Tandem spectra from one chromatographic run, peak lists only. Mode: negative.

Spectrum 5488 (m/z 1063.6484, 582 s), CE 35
112.985 (9999) 118.841 (3286) 134.095 (3130) 153.990 (4460) 218.224 (4336) 680.009 (5126) 721.814 (4804)

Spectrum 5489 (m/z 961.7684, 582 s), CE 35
96.074 (3437) 96.985 (3232) 97.114 (3222) 135.870 (4719) 191.923 (5331) 233.873 (6552) 281.246 (9999) 351.704 (6601) 497.968 (5912)

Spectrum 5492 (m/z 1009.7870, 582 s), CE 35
114.030 (1871) 149.152 (1788) 158.049 (1800) 184.905 (2344) 194.812 (2275) 255.231 (3186) 281.247 (9999) 283.263 (2766) 419.363 (2624) 485.006 (2641)

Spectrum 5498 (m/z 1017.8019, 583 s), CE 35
117.139 (545) 145.016 (617) 193.122 (1053) 255.231 (1398) 269.031 (774) 281.247 (9999) 283.263 (1761) 480.789 (794) 493.361 (986) 825.656 (2118) 853.652 (1717) 935.732 (974) 953.739 (2252)

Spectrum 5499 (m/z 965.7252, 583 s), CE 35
96.038 (1351) 105.012 (1383) 105.986 (1532) 117.066 (1846) 135.938 (1926) 141.061 (2252) 151.892 (2214) 154.844 (2173) 156.926 (1896) 253.032 (2352) 255.231 (9999) 274.990 (2702) 281.248 (9823) 344.854 (2768) 706.274 (2734)

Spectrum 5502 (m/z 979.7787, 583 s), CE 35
143.921 (767) 281.247 (2688) 282.250 (999) 316.327 (1094) 462.042 (1083) 801.552 (1201) 933.667 (9999) 942.338 (1119) 967.842 (1186)

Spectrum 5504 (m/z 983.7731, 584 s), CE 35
116.860 (4292) 204.848 (5790) 224.175 (7143) 228.878 (6713) 244.765 (6196) 255.231 (9999) 281.247 (7021) 362.939 (7548) 366.729 (7045) 410.678 (7782) 421.792 (7597) 566.621 (6996) 650.115 (8525) 650.873 (8100) 937.671 (8451)

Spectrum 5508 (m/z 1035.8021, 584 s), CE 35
109.137 (1911) 112.958 (2036) 112.985 (2120) 124.843 (1787) 133.863 (2319) 149.976 (2364) 170.177 (2158) 206.853 (2949) 236.806 (2722) 281.247 (9999) 282.188 (2868) 614.367 (2986) 867.594 (3576)

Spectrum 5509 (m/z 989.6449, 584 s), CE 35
118.942 (2783) 125.906 (3000) 126.025 (3037) 131.045 (3303) 139.012 (3396) 146.960 (5361) 165.146 (3840) 172.904 (3640) 174.955 (9999) 185.840 (4548) 257.281 (4404) 365.872 (5454) 370.356 (4409) 445.744 (4433) 505.074 (5502) 604.885 (4992) 867.964 (4960) 943.781 (8622)

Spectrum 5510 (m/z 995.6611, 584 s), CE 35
112.985 (2325) 221.893 (1886) 270.308 (2171) 281.247 (9999) 283.263 (5419) 408.923 (2175) 441.328 (2221) 454.033 (1803) 799.670 (3176) 834.673 (2113)

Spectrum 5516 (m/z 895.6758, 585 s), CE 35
100.906 (920) 115.911 (877) 125.113 (1091) 443.418 (1483) 849.574 (9999)

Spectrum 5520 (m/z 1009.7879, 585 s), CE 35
152.814 (2230) 154.099 (3642) 208.804 (2076) 255.232 (4709) 262.205 (2541) 281.247 (9999) 822.084 (3247) 987.160 (3047)

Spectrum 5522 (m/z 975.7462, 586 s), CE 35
106.143 (1059) 113.846 (1209) 281.247 (9999) 281.262 (1760) 283.107 (1897) 314.729 (1765) 364.202 (1824) 376.121 (1878) 492.279 (3010) 625.343 (1799) 631.421 (2087) 843.892 (2015) 929.731 (2174)

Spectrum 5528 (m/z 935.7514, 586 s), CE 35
106.055 (3991) 108.094 (6088) 310.853 (7665) 495.828 (9999) 517.091 (8471) 558.311 (7699) 642.710 (8022) 855.960 (9765) 861.632 (9159)

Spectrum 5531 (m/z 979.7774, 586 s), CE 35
103.071 (375) 117.048 (472) 169.970 (623) 207.014 (684) 281.248 (959) 441.265 (877) 933.667 (9999)

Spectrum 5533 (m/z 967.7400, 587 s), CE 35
120.937 (1439) 215.080 (2281) 255.232 (9999) 281.247 (6894) 283.263 (4528) 452.960 (2363) 510.960 (2220) 590.349 (2186) 595.005 (2910) 616.484 (2666)

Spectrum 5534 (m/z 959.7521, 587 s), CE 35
104.923 (3293) 126.107 (3269) 129.969 (3291) 133.910 (3935) 255.232 (5722) 281.247 (5800) 447.289 (5200) 885.470 (5341) 959.738 (9999)

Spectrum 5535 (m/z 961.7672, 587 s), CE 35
98.072 (3691) 126.864 (5449) 134.083 (7055) 168.124 (8012) 300.322 (9125) 355.100 (7060) 375.092 (8993) 387.696 (8085) 415.407 (9999) 498.146 (7856) 673.932 (8271) 953.309 (9086)

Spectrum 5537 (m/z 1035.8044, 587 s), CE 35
103.038 (1633) 124.138 (2203) 138.916 (2320) 147.007 (2812) 162.183 (2553) 171.959 (2641) 214.843 (3069) 281.247 (9999) 288.692 (3230) 343.071 (3130)

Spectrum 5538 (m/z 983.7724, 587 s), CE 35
103.855 (3330) 109.088 (3169) 125.924 (4423) 199.017 (4565) 253.882 (4531) 255.231 (9999) 281.247 (9032) 283.264 (6269) 512.746 (5659)

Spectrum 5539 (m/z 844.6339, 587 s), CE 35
101.125 (4306) 103.003 (4653) 103.890 (4838) 106.944 (4582) 121.974 (6152) 141.141 (6240) 623.271 (9999)

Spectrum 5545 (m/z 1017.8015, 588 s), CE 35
112.985 (1286) 152.961 (1324) 153.874 (1625) 240.179 (1626) 281.247 (9999) 428.077 (1684) 428.218 (1824) 567.383 (1809) 569.463 (1827) 677.013 (1708) 687.164 (1916) 953.742 (3152)

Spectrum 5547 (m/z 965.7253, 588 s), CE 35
100.906 (1072) 128.072 (1427) 137.939 (1423) 141.091 (1567) 206.049 (1764) 231.932 (2143) 255.232 (9760) 281.247 (9999) 316.820 (2095) 410.724 (2047) 574.736 (2079) 581.625 (2656)

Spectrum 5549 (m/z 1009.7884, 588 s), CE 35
108.082 (1348) 109.965 (1472) 162.954 (1918) 173.809 (2228) 197.153 (2464) 237.010 (2296) 255.232 (6762) 276.949 (2335) 281.247 (9999) 330.261 (2091) 351.794 (1991) 367.042 (2053) 386.028 (2252) 425.358 (2478) 623.912 (2693)

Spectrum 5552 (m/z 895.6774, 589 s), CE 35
114.142 (1247) 124.050 (1485) 131.125 (1457) 147.070 (1748) 185.163 (1926) 186.774 (1842) 188.959 (2167) 198.158 (1824) 238.979 (2264) 697.431 (2247) 849.576 (9999)

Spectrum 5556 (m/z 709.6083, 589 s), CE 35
112.986 (9389) 142.931 (7572) 154.057 (7987) 224.750 (9999) 280.926 (8217) 288.877 (7533) 304.910 (7695) 310.986 (6977) 488.923 (8061) 570.353 (8617) 663.615 (9374)

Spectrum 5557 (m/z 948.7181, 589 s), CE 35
98.930 (3374) 153.202 (5151) 176.081 (6000) 177.168 (6547) 364.050 (7035) 670.319 (8227) 788.270 (7172) 902.714 (9999)

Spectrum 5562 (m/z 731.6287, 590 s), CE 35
84.009 (2208) 136.878 (752) 448.280 (862) 462.288 (3537) 463.291 (6933) 509.297 (787) 552.338 (1947) 553.340 (8627) 594.382 (1034) 595.388 (6581) 630.754 (744) 646.616 (3803) 685.438 (9999)

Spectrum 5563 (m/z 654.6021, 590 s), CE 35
78.925 (7699) 96.025 (8432) 100.970 (8349) 121.884 (7904) 204.847 (8134) 230.201 (9999) 308.006 (8886) 368.115 (9926) 519.876 (9481) 571.989 (8983)

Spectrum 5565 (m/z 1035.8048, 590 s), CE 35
104.882 (1655) 112.985 (3430) 134.907 (2091) 149.192 (2434) 151.132 (2353) 217.943 (2834) 281.247 (9999) 474.979 (3051) 532.444 (2876) 588.458 (2966) 673.293 (3061) 997.623 (3286)

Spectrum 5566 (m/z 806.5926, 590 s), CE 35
100.933 (929) 115.920 (571) 158.974 (1070) 610.510 (312) 627.518 (2634) 628.520 (9999) 760.617 (5698)

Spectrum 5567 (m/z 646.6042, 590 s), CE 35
128.156 (666) 278.848 (785) 335.215 (683) 347.330 (810) 372.107 (804) 390.372 (4975) 566.038 (908) 619.738 (851) 646.612 (9999)

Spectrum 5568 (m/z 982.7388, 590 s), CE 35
113.844 (5039) 143.073 (5991) 251.736 (9179) 674.278 (9398) 707.605 (9999)

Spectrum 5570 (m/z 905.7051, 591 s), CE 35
101.039 (4040) 102.886 (4577) 109.906 (5029) 128.036 (5966) 155.842 (6733) 160.992 (6044) 171.171 (6293) 216.918 (6503) 306.750 (6860) 346.681 (7055) 350.726 (7450) 647.422 (7631) 656.533 (9999)

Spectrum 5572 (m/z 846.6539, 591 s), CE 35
89.881 (2502) 91.890 (2341) 106.089 (3615) 197.862 (4404) 223.994 (4040) 240.229 (4372) 432.186 (5092) 529.323 (5454) 846.658 (9999)

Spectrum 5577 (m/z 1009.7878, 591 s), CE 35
110.060 (1517) 115.143 (1516) 131.046 (1748) 146.979 (1942) 154.099 (4609) 197.154 (2578) 221.152 (2462) 255.231 (5312) 269.175 (3154) 281.247 (9999) 322.756 (2949) 352.202 (3044) 484.725 (2907) 700.307 (2610) 778.498 (2459) 828.085 (2768) 908.815 (2602)

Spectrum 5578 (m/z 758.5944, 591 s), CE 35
101.991 (730) 110.975 (9999) 145.091 (1089) 206.215 (1196) 290.163 (1467) 412.382 (1252) 446.248 (1427) 680.233 (1609) 695.388 (1310) 712.451 (3022)

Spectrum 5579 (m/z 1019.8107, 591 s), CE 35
112.985 (4809) 130.870 (5039) 281.247 (9999) 294.242 (6845) 301.895 (6489) 310.856 (7133) 426.039 (7045) 481.298 (6313) 609.038 (7177) 944.116 (7675) 984.537 (7260)

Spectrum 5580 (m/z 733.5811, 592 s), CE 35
91.885 (606) 99.951 (692) 112.985 (9999) 126.153 (891) 155.986 (984) 164.839 (1143) 265.972 (1131) 612.017 (1279) 628.523 (4409) 688.579 (4890)

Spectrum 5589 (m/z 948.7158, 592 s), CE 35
156.116 (4838) 168.046 (5707) 230.010 (4865) 246.897 (5580) 248.010 (5341) 317.177 (5751) 320.997 (5268) 386.143 (5229) 404.206 (5410) 902.720 (9999)

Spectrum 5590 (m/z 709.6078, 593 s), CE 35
89.048 (7060) 95.009 (6669) 98.863 (6825) 195.916 (9999) 382.301 (7817) 422.665 (8110) 447.157 (7778) 546.208 (8583)

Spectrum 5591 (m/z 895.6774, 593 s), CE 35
94.875 (1049) 104.849 (1247) 106.017 (1445) 145.856 (1710) 147.112 (1788) 175.937 (1728) 210.122 (1781) 215.148 (2043) 220.784 (1875) 368.427 (1958) 398.231 (2634) 431.405 (2126) 597.503 (2561) 605.919 (2065) 739.448 (2218) 849.575 (9999)

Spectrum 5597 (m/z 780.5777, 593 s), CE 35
100.933 (7504) 106.086 (348) 111.054 (369) 114.089 (362) 115.920 (4829) 125.141 (365) 130.983 (846) 158.974 (9999) 177.936 (463) 185.878 (458) 249.778 (559) 254.876 (606) 344.357 (566) 531.457 (586) 590.491 (637)

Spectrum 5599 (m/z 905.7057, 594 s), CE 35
93.950 (4043) 102.089 (4253) 133.108 (6137) 183.108 (6806) 212.045 (7470) 213.907 (7929) 281.246 (9999) 293.914 (9613) 494.218 (9013) 601.483 (9213) 780.359 (8485)

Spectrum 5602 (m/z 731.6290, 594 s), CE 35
84.009 (1846) 98.113 (654) 123.884 (709) 137.826 (640) 272.697 (699) 417.913 (680) 429.852 (817) 462.288 (4360) 463.291 (6157) 552.338 (1551) 553.340 (6337) 555.319 (1124) 594.384 (1064) 595.389 (4668) 685.438 (9999)

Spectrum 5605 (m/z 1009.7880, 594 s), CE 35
121.850 (1282) 149.890 (1341) 154.099 (1971) 155.100 (1434) 188.794 (1695) 197.153 (2077) 200.132 (1802) 218.254 (1661) 222.014 (1810) 241.210 (1701) 255.231 (9999) 269.175 (3186) 281.247 (5585) 321.160 (1688) 372.180 (2041) 395.305 (2146) 522.611 (2129) 751.975 (2052)

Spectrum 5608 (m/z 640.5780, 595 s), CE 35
101.066 (8280) 185.814 (8163) 250.163 (9999) 284.200 (9408)

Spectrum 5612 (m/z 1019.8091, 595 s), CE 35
112.985 (3925) 136.918 (5087) 161.954 (4555) 162.930 (3969) 174.002 (4519) 192.979 (4729) 205.253 (5292) 281.247 (9999) 309.277 (6840) 403.471 (5790) 413.674 (5385) 501.098 (5829) 610.306 (5956) 649.065 (5571)

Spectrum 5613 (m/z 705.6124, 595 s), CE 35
84.009 (9999) 94.870 (2927) 163.963 (3667) 184.811 (3493) 204.936 (3947) 246.723 (3567) 315.360 (3420) 620.600 (7607)

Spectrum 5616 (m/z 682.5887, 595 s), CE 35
92.023 (6201) 96.931 (6137) 185.784 (6069) 255.155 (7211) 270.999 (6454) 321.988 (6791) 349.404 (6196) 501.440 (6728) 682.588 (9999)

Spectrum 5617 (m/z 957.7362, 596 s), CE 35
96.959 (1586) 143.118 (1103) 204.101 (1395) 251.771 (1578) 265.847 (1412) 280.320 (1366) 281.247 (2893) 293.210 (1546) 514.256 (1379) 525.191 (1638) 589.962 (1452) 687.898 (1400) 765.804 (1433) 779.544 (3869) 791.533 (1752) 821.584 (4509) 822.106 (1600) 911.646 (9999)

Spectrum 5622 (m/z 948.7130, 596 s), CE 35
99.093 (4648) 329.875 (7294) 439.177 (8378) 451.014 (7489) 451.489 (8764) 602.483 (8344) 771.035 (9223) 880.224 (9999)

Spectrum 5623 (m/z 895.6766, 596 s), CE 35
106.989 (1053) 121.994 (1282) 150.877 (1322) 199.975 (1694) 233.746 (1509) 286.865 (1560) 328.981 (1659) 422.113 (1627) 705.941 (1777) 849.573 (9999)

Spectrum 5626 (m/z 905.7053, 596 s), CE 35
104.857 (3813) 108.892 (3630) 204.828 (6010) 225.222 (5873) 253.216 (7436) 255.232 (8031) 281.246 (6264) 293.211 (9999) 325.216 (5898) 433.995 (6674) 507.824 (6122) 562.994 (5888) 620.180 (6464) 727.588 (7216)

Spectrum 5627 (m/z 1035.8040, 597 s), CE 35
103.879 (1461) 109.945 (1207) 154.099 (1965) 192.015 (1662) 229.778 (2046) 265.821 (1822) 269.174 (2561) 281.247 (9999) 282.888 (2044) 304.757 (2110) 356.051 (2005) 373.170 (1907) 377.011 (1828) 448.756 (1996) 612.884 (2060) 689.454 (2439)

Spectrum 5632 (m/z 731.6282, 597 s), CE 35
183.129 (679) 202.189 (751) 230.832 (753) 252.094 (740) 375.239 (856) 376.241 (910) 462.288 (2215) 463.290 (5971) 466.362 (843) 491.894 (809) 539.372 (752) 552.337 (2129) 553.341 (6220) 595.388 (4760) 685.438 (9999)

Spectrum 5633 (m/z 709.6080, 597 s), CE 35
112.985 (8769) 122.034 (9506) 127.958 (9999) 162.990 (8036) 309.915 (9301) 334.034 (8944) 429.742 (9247)

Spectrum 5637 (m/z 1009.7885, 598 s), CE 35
104.111 (2296) 154.099 (5292) 180.014 (4184) 221.199 (4445) 233.030 (3911) 255.231 (8964) 281.247 (9999) 390.096 (4565) 633.865 (5331) 968.790 (4653)

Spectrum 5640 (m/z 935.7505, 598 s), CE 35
95.887 (6493) 101.850 (5405) 112.119 (7504) 129.158 (7768) 141.980 (7343) 180.140 (9999) 217.211 (8979) 307.769 (9120)

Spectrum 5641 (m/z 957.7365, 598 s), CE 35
96.879 (2291) 100.037 (2383) 143.121 (3276) 180.866 (4343) 187.107 (3838) 224.137 (4123) 281.247 (4990) 290.247 (5165) 293.211 (4323) 577.709 (5029) 668.007 (4187) 823.589 (9999)

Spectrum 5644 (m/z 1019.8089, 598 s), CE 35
112.985 (6118) 121.855 (6054) 128.037 (6113) 134.947 (8935) 256.964 (9999) 334.411 (9481)

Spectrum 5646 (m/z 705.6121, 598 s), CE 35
84.051 (8500) 95.930 (9657) 150.012 (8178) 264.044 (8495) 273.115 (9999) 382.240 (9198) 412.005 (8158) 423.355 (9013) 655.585 (8871)

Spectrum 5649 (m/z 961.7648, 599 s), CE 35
115.021 (5048) 185.813 (7211) 263.023 (7245) 446.290 (8363) 495.595 (9999) 497.964 (9696) 718.890 (8969)

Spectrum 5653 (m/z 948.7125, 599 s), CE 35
109.047 (4985) 112.937 (5087) 112.985 (5131) 122.100 (4956) 147.899 (6157) 180.234 (8715) 196.882 (6410) 203.219 (7397) 211.857 (8617) 229.802 (7162) 409.808 (8056) 433.855 (8363) 477.333 (9999)

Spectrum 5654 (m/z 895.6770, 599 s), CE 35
290.356 (1277) 359.954 (1176) 364.065 (1245) 702.531 (1249) 759.525 (1999) 849.573 (9999)

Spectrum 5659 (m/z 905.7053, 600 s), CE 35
106.076 (4509) 121.911 (4824) 149.102 (8158) 151.971 (6132) 170.902 (5224) 177.080 (6000) 233.145 (7177) 293.210 (8715) 363.957 (8363) 393.049 (8080) 482.741 (9999) 558.271 (8373) 715.012 (7553) 734.013 (8827) 734.858 (7509) 764.780 (8549) 892.764 (8402)

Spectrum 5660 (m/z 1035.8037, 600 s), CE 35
154.061 (1340) 250.171 (2030) 253.783 (1682) 281.247 (9999) 564.001 (1885) 755.207 (1920) 986.685 (2151) 1011.848 (1759)

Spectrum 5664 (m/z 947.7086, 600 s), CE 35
117.891 (6191) 208.798 (8256) 230.044 (7934) 239.768 (7875) 292.144 (8261) 410.874 (8359) 477.101 (8534) 599.193 (9999) 779.551 (9276)

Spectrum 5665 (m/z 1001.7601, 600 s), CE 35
123.007 (5024) 133.169 (4560) 149.868 (6181) 151.912 (5546) 158.872 (5634) 281.246 (8866) 358.692 (6552) 434.777 (7050) 495.945 (6454) 621.525 (7275) 742.656 (9330) 823.587 (9999) 932.834 (7504)

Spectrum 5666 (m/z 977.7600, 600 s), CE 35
100.903 (283) 104.963 (294) 108.036 (323) 112.006 (350) 151.066 (390) 187.842 (451) 197.240 (458) 201.830 (522) 223.977 (445) 239.183 (489) 283.907 (443) 380.115 (580) 608.700 (536) 801.570 (1250) 815.562 (626) 933.668 (9999)

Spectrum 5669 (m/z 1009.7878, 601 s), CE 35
128.881 (2934) 158.885 (2968) 159.070 (2876) 255.231 (9198) 271.925 (3574) 281.247 (9999) 288.198 (3620)

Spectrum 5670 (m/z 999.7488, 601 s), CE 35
133.881 (1830) 190.806 (2152) 230.798 (2802) 281.246 (4365) 283.264 (3066) 308.896 (2541) 325.389 (2595) 407.347 (2600) 468.884 (2641) 782.123 (2624) 821.582 (9999)

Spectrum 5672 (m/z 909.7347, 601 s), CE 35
114.081 (4399) 120.050 (4572) 147.128 (5248) 153.122 (5449) 422.757 (6318) 484.811 (7997) 656.694 (9999)

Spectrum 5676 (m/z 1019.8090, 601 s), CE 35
100.933 (3562) 109.064 (3820) 135.970 (4938) 136.894 (4924) 138.052 (5522) 140.935 (5703) 231.074 (6347) 281.246 (9999) 283.262 (8359) 305.217 (6713) 376.909 (7577)

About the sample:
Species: Homo sapiens
MS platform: Obitrap ID-X Tribrid
Material: tibial bone
Decomposition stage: Fresh
Time: 2-10 days (fresh, pre-placement)
Clinical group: deceased body donor
Method: HILIC, negative ESI, metabolomics
Data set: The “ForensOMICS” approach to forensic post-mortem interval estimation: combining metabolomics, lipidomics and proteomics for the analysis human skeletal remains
